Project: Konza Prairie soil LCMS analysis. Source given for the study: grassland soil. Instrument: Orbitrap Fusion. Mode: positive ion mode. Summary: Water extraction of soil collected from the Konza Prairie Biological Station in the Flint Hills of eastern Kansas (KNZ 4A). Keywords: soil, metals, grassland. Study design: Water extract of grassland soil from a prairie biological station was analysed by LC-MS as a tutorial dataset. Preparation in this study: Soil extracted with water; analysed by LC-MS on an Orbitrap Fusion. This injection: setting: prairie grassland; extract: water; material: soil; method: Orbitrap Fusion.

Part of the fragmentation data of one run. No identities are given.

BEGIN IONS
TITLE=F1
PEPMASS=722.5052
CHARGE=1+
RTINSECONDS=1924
85.004 341
87.004 134
89.065 588
121.008 216
133.020 999
134.903 110
167.048 112
206.935 111
208.143 102
229.104 105
247.213 330
291.083 756
397.971 109
417.366 154
END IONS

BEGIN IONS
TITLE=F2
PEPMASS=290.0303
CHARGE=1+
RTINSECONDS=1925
160.124 24
250.043 33
270.020 516
288.102 999
END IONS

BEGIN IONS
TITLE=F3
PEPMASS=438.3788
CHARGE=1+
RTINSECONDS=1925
56.951 216
70.908 254
82.960 44
85.056 176
88.902 999
97.022 56
133.040 663
151.068 61
177.044 155
195.071 63
227.149 47
239.125 110
357.076 56
421.288 47
END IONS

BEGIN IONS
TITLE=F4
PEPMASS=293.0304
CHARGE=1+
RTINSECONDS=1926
80.943 46
95.031 50
106.952 29
109.035 38
147.084 31
149.051 92
150.941 28
219.075 35
233.067 34
247.192 36
261.082 109
272.886 353
275.187 44
290.945 999
END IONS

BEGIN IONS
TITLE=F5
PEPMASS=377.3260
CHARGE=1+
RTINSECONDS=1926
69.992 283
71.069 223
85.118 220
87.959 999
89.010 544
133.079 230
135.002 202
224.982 234
230.086 284
256.051 301
313.043 298
317.205 271
345.188 408
359.106 313
END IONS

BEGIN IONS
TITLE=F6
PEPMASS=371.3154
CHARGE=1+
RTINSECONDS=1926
71.049 200
83.055 175
100.990 793
110.989 909
123.035 385
129.041 999
130.011 165
142.983 180
146.982 624
173.122 165
268.100 576
308.046 213
325.088 178
353.074 266
END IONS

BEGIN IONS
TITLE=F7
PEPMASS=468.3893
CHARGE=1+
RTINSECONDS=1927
70.959 195
85.006 321
88.920 999
109.000 153
133.112 803
146.973 117
177.095 256
197.054 147
213.076 114
271.151 534
313.152 170
331.753 176
387.283 166
436.200 151
END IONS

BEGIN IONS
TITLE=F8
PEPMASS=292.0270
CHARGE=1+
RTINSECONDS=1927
251.955 29
272.002 333
290.011 999
END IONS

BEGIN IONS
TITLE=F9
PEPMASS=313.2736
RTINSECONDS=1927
56.944 71
69.023 65
70.932 55
81.064 98
82.977 76
84.999 52
90.944 999
94.961 123
97.066 63
109.105 87
121.036 40
122.985 79
133.046 49
148.873 642
END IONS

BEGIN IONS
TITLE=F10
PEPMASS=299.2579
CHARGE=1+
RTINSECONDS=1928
68.988 583
70.920 542
80.963 584
83.096 615
85.017 532
95.046 774
97.013 509
109.137 512
119.018 351
120.947 333
123.081 365
147.110 340
268.172 999
299.260 518
END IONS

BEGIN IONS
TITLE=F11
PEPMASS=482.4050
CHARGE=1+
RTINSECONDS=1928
70.878 215
88.921 999
111.125 109
133.011 859
177.106 103
184.050 109
227.141 234
239.107 113
271.152 95
285.129 154
368.993 115
387.068 152
418.220 144
450.307 101
END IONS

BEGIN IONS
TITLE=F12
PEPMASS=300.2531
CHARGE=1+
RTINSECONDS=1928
56.933 999
69.045 392
80.921 224
83.069 258
85.059 342
95.088 323
97.018 345
109.078 287
111.132 221
123.059 194
139.085 190
149.040 240
210.187 537
247.297 210
END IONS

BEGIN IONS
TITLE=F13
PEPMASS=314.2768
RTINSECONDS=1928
56.906 246
69.028 129
70.985 237
85.043 183
90.937 999
91.993 459
95.044 236
97.080 196
109.084 118
148.968 587
149.960 458
151.892 144
250.934 114
281.981 128
END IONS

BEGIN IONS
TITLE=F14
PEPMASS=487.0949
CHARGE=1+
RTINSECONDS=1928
111.964 256
140.027 939
142.042 244
168.004 470
168.841 254
192.974 257
196.923 577
215.066 999
226.941 302
242.917 627
252.810 223
280.953 360
356.091 651
455.275 207
END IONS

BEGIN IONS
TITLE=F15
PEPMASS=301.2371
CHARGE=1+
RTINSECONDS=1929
56.969 424
69.024 643
70.883 477
81.071 375
82.926 529
94.896 802
97.043 455
121.006 424
123.067 360
135.142 423
191.126 669
209.183 413
240.244 399
284.256 999
END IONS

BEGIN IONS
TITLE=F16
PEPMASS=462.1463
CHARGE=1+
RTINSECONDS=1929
90.931 160
148.919 492
166.932 77
177.035 422
223.032 55
224.927 80
267.158 52
273.339 72
301.996 52
302.942 42
325.041 110
341.028 363
358.922 999
427.182 84
END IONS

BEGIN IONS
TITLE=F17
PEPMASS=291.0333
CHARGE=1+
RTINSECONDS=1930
161.091 21
251.012 32
259.001 20
271.037 318
288.999 999
END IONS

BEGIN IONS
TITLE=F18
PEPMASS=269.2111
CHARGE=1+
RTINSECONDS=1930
66.938 548
68.959 405
80.947 608
85.020 999
92.994 411
95.000 391
97.019 482
109.034 495
121.054 627
133.112 852
134.951 474
149.016 482
154.989 575
222.967 430
END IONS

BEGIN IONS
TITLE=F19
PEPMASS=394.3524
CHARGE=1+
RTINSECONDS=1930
56.935 174
68.955 45
70.881 210
83.003 38
85.065 210
88.923 999
106.875 55
133.071 510
150.974 85
177.160 99
195.080 123
334.321 39
362.171 57
376.194 44
END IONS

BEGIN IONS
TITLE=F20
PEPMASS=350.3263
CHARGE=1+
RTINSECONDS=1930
70.927 186
84.985 246
88.966 999
107.009 65
115.004 75
133.082 170
150.887 228
207.191 86
290.144 77
300.962 68
306.141 90
315.046 83
318.197 234
332.111 74
END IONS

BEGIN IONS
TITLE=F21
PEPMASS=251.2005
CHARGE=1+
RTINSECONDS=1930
80.997 485
95.123 999
104.914 796
109.030 363
118.872 280
121.108 274
123.025 226
133.072 201
140.883 507
149.045 424
191.025 417
205.079 326
218.996 624
233.153 258
END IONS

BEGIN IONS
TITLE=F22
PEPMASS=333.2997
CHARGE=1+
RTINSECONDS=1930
56.917 333
71.042 435
85.014 552
88.921 999
94.949 273
116.044 475
135.026 349
154.883 279
245.152 262
269.154 295
270.945 337
273.227 234
301.092 752
315.083 310
END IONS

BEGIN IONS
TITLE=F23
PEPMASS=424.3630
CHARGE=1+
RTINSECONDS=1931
84.957 212
88.903 999
103.008 584
116.148 176
130.984 249
132.994 897
143.061 204
207.054 417
301.226 190
315.165 218
325.089 191
343.109 219
389.057 184
392.267 342
END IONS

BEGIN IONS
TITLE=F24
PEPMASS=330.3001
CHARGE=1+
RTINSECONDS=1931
68.943 360
70.906 350
81.056 599
82.984 651
90.895 999
94.975 860
97.069 628
109.040 728
111.099 350
122.998 551
137.092 437
148.925 769
224.980 383
245.146 412
END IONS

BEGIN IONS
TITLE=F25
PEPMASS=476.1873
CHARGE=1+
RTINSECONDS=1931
133.004 341
138.003 999
144.108 290
147.953 809
149.013 336
167.939 350
220.991 449
224.975 331
238.812 271
246.241 279
292.971 341
301.083 835
384.031 279
444.159 303
END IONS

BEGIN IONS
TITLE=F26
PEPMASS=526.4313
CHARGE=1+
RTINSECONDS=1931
56.952 380
71.102 194
89.003 999
102.979 197
126.916 216
133.113 995
152.031 220
177.075 396
214.263 759
227.117 618
301.137 232
312.114 202
363.032 391
410.095 202
END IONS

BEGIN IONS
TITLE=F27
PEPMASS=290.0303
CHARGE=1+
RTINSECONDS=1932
160.053 28
250.120 31
270.017 526
288.082 999
END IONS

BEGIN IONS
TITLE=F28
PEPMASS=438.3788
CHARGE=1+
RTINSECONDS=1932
56.914 166
68.888 49
70.994 234
72.959 51
85.053 274
88.911 999
117.032 54
132.949 793
151.020 62
177.087 74
195.001 53
227.211 57
239.173 141
403.276 69
END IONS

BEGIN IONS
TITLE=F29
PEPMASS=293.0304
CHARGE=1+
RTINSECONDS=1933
66.933 30
81.027 51
95.075 57
107.095 27
109.076 34
135.067 32
148.938 85
173.010 26
233.106 48
246.962 27
261.013 86
272.909 335
275.035 51
290.983 999
END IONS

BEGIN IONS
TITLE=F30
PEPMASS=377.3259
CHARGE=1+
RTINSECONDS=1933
56.890 324
88.024 999
89.001 324
147.100 209
148.965 244
176.885 322
229.082 241
230.050 269
255.265 207
285.982 205
290.111 183
313.051 228
317.014 221
345.114 552
END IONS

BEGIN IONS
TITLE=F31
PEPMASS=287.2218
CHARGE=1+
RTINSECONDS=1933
69.055 477
80.993 585
95.031 465
97.084 376
109.071 451
135.108 451
149.096 336
194.936 310
209.071 403
223.109 421
228.936 999
254.929 290
268.918 321
270.252 438
END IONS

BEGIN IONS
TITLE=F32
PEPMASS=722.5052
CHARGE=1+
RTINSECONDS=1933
70.995 194
89.056 549
121.048 355
133.049 986
139.978 255
147.056 257
165.051 221
241.897 179
247.146 714
276.901 177
283.121 305
291.240 999
383.028 214
434.181 188
END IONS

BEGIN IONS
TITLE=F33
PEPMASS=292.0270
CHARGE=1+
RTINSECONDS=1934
159.994 21
251.955 28
272.066 368
290.057 999
END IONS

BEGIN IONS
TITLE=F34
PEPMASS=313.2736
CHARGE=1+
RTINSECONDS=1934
56.917 63
68.962 82
70.954 58
81.038 109
83.020 71
90.942 999
94.961 105
96.996 92
106.927 42
109.118 103
121.033 45
123.082 86
137.092 42
148.918 602
END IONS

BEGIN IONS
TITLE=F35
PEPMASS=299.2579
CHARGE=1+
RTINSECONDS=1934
56.960 410
68.992 601
70.964 365
80.944 870
83.005 450
95.018 999
97.081 557
99.051 379
109.026 791
121.077 496
123.129 407
133.039 425
147.081 347
268.222 750
END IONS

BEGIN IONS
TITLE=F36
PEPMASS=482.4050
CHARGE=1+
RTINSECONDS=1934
56.907 222
70.932 138
85.003 150
88.983 999
132.987 542
158.882 74
177.106 121
184.097 72
213.100 85
221.138 71
227.156 377
285.206 107
418.245 109
450.151 115
END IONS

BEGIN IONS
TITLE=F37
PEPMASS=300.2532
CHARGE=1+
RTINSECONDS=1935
56.895 999
69.005 500
70.960 987
81.051 351
82.895 495
85.014 637
95.001 494
96.976 296
106.947 299
108.975 388
121.050 450
134.942 404
149.082 425
210.160 751
END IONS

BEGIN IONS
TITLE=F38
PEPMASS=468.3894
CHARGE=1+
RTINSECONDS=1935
56.903 161
70.965 189
85.020 150
89.025 999
99.998 194
132.962 850
177.100 333
239.038 136
248.093 146
271.139 366
283.133 203
292.906 151
397.206 134
450.393 133
END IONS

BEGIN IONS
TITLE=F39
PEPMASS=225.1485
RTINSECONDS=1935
94.939 313
97.054 126
99.013 494
105.021 105
107.033 151
119.067 137
121.020 134
147.092 127
148.984 296
149.912 420
151.034 999
179.070 197
192.935 131
207.008 209
END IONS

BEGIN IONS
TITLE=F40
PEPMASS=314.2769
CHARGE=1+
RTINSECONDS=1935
68.965 154
71.008 190
81.022 158
85.116 136
91.013 999
91.951 712
97.039 133
120.962 206
128.058 133
148.876 510
149.874 427
250.973 138
254.140 146
264.796 166
END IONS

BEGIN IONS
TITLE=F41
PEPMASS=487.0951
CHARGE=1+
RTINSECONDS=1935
111.952 347
112.995 149
139.957 999
167.894 258
168.984 148
180.922 165
196.978 213
198.034 247
214.876 567
243.062 614
249.113 146
293.234 142
356.130 458
367.113 160
END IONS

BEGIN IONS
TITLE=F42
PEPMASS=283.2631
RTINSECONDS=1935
69.008 608
80.957 482
83.044 571
95.027 873
97.108 525
107.131 571
118.971 999
121.005 548
134.968 554
137.022 563
151.949 785
218.991 588
222.982 538
251.057 490
END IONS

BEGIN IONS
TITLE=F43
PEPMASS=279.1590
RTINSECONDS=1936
121.073 21
146.990 347
148.899 999
184.939 22
219.240 59
247.104 45
END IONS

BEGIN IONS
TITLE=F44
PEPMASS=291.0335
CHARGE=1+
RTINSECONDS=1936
172.981 25
251.019 36
270.985 451
288.988 999
END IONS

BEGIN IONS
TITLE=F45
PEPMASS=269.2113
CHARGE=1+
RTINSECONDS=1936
56.904 999
80.985 343
82.996 268
85.007 693
95.011 377
97.047 261
106.932 339
109.005 256
120.990 396
133.091 576
135.094 277
148.951 304
155.019 440
222.994 342
END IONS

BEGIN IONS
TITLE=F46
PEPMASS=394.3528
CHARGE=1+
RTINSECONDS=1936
68.943 48
71.013 286
72.885 52
85.002 205
86.971 58
88.897 999
107.038 69
132.971 564
151.036 115
177.050 125
195.103 245
359.222 59
362.146 94
377.117 64
END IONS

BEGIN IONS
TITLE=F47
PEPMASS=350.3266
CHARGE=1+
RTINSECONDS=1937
56.973 304
70.961 321
85.048 238
88.900 999
109.060 60
115.043 84
116.028 78
127.859 89
132.963 219
150.938 277
290.061 67
304.283 56
318.218 229
332.189 113
END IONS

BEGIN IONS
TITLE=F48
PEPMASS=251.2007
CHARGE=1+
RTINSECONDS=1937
67.033 330
69.020 264
80.956 227
94.959 652
105.009 542
107.002 245
109.047 254
140.931 410
148.975 341
159.049 274
172.998 223
190.983 458
218.964 999
233.069 396
END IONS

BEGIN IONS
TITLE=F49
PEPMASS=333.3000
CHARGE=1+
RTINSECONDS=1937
56.906 351
68.919 324
70.882 409
88.860 893
115.019 602
116.000 664
138.975 319
149.021 341
161.061 366
214.999 335
272.981 331
301.041 999
315.262 770
316.199 340
END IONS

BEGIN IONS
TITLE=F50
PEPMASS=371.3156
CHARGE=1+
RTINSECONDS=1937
70.960 219
96.973 230
101.057 959
110.909 999
121.047 357
123.077 463
128.884 765
137.088 202
142.896 354
147.001 411
268.264 818
307.053 237
339.076 214
353.051 307
END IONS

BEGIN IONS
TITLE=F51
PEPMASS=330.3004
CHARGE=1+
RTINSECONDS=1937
56.931 349
68.922 526
70.962 353
81.075 598
82.949 562
85.015 344
91.011 580
95.043 999
97.016 740
109.038 648
123.089 464
133.101 385
148.968 659
245.077 413
END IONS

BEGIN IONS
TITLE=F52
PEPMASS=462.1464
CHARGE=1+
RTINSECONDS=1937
72.963 141
90.909 147
105.047 48
148.974 244
167.037 73
223.072 59
225.018 99
237.030 45
340.970 342
358.855 999
372.929 66
418.491 48
427.172 46
430.141 47
END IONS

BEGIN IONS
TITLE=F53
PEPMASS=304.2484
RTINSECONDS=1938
68.937 610
80.968 178
83.022 214
95.006 308
97.045 192
107.068 140
108.990 239
111.078 999
121.027 265
123.079 171
135.083 268
139.059 129
251.131 135
272.029 234
END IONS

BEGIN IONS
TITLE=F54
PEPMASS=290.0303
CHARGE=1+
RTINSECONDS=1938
160.002 22
250.056 34
270.062 531
288.098 999
END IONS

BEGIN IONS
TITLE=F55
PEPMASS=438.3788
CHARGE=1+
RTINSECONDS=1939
56.957 216
70.948 378
85.034 209
88.940 999
97.082 57
116.917 53
133.003 668
176.971 141
195.054 59
227.145 46
239.119 108
276.206 86
403.234 54
406.199 53
END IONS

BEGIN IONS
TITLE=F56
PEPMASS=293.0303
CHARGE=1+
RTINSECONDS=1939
66.921 36
81.006 60
95.054 48
108.952 40
120.989 42
123.046 28
149.000 71
163.023 37
172.937 31
233.107 42
261.075 148
272.947 403
275.107 46
290.988 999
END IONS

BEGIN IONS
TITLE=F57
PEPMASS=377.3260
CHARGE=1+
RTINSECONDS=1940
56.962 308
70.016 242
70.977 180
87.925 999
88.981 385
133.015 268
148.963 294
170.141 251
228.790 180
230.087 335
285.079 208
289.102 261
317.198 322
345.079 360
END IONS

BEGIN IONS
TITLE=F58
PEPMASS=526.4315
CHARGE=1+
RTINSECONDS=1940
56.922 344
70.971 277
88.912 915
112.086 184
133.091 999
176.967 202
194.995 145
214.113 485
219.015 148
227.118 750
291.109 136
301.098 191
417.086 181
508.254 302
END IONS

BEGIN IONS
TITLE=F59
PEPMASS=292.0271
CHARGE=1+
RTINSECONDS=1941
160.019 21
251.966 31
271.991 338
289.984 999
END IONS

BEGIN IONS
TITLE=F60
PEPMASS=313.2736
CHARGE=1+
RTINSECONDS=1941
68.963 84
70.929 49
80.952 77
83.107 75
84.979 47
90.939 999
95.091 126
97.047 63
109.117 70
121.064 40
123.069 52
133.014 40
141.017 39
148.933 563
END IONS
